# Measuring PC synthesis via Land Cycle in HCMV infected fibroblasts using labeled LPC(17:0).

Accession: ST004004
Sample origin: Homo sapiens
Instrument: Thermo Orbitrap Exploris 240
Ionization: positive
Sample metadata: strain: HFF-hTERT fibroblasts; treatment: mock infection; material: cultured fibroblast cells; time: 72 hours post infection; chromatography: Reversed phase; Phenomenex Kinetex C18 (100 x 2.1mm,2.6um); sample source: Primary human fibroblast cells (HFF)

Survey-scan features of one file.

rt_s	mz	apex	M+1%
744	503.4135	5.7e4	-
744	1341.1140	4.8e4	-
744	428.1760	4.3e4	-
745	920.8637	2.6e5	-
745	846.7894	1.8e5	58
745	1036.9254	1.3e5	55
745	937.7428	1.2e5	55
745	851.7449	8.3e4	61
745	663.6112	7.7e4	-
745	678.3631	6.5e4	-
745	813.7299	6.2e4	-
746	694.6490	4.3e5	49
746	699.6044	4.2e5	43
746	778.7426	3.1e5	63
746	930.8830	1.2e5	-
746	764.7273	9.6e4	-
746	529.4141	5.3e4	-
746	415.1517	5.1e4	-
747	447.1561	5.6e4	-
747	660.5922	4.6e4	-
747	835.2374	4.3e4	-
748	740.7272	1.4e5	49
748	945.7872	8.5e4	65
748	811.7565	5.3e4	-
748	661.5888	3.9e5	62
748	940.8318	3.0e5	81
748	1024.9255	1.7e5	80
748	1796.4860	1.3e5	87
748	908.2575	8.1e4	-
748	906.2577	7.9e4	-
748	974.7278	7.5e4	-
748	1053.8667	7.5e4	-
748	1795.4852	7.1e4	-
749	916.7764	1.5e5	50
749	918.8294	1.1e5	-
749	907.2582	8.0e4	-
749	517.2196	5.4e4	-
749	665.3080	5.3e4	-
750	911.7448	3.3e5	82
750	963.7589	5.4e4	77
751	299.0616	6.1e4	-
752	834.7899	3.6e5	55
752	941.9256	3.6e5	62
752	918.8830	2.6e5	64
752	839.7451	1.7e5	-
752	1318.1191	1.1e5	-
752	904.8667	9.0e4	-
752	979.8506	8.5e4	-
752	927.9093	6.8e4	-
752	420.2188	5.2e4	-
752	295.1903	4.9e4	-
752	876.8369	4.8e4	-
753	873.7296	2.7e5	56
753	908.8643	2.0e5	-
753	687.6043	1.5e5	59
753	968.7690	1.3e5	82
753	766.7430	1.1e5	-
753	593.4657	5.7e4	-
753	973.7240	7.0e4	-
753	543.4296	4.7e4	-
754	933.7866	3.0e5	61
754	1319.1275	1.0e5	-
754	1017.9567	9.4e4	78
754	1015.9367	5.3e4	-
754	349.2947	5.0e4	-
755	720.6647	2.8e5	56
755	725.6201	2.2e5	59
755	822.7901	2.2e5	-
755	804.7582	2.0e5	-
755	805.7617	1.8e5	-
755	1005.9570	1.8e5	75
755	1052.8626	9.2e4	-
755	822.7538	6.0e4	-
755	417.1438	5.1e4	-
755	950.7647	4.8e4	-
756	860.8051	1.9e5	62
756	827.7455	1.2e5	-
756	866.7639	5.7e4	-
757	921.7866	2.8e5	73
757	925.8929	1.7e5	67
757	951.7588	1.1e5	-
757	904.7772	1.0e5	-
757	675.5077	5.5e4	-
757	532.2750	4.6e4	-
757	953.9257	2.9e5	59
757	906.8832	2.3e5	50
757	823.7934	1.5e5	33
757	601.4861	6.9e4	-
757	579.5346	6.9e4	-
757	872.8052	6.2e4	-
757	577.5188	6.0e4	-
757	426.3425	4.7e4	-
757	779.6311	4.3e4	-
758	944.8992	1.7e5	54
758	978.8473	1.2e5	-
758	966.8471	1.2e5	71
758	1320.1333	8.0e4	-
758	591.5345	7.8e4	-
758	865.7604	7.7e4	-
758	937.7608	7.2e4	70
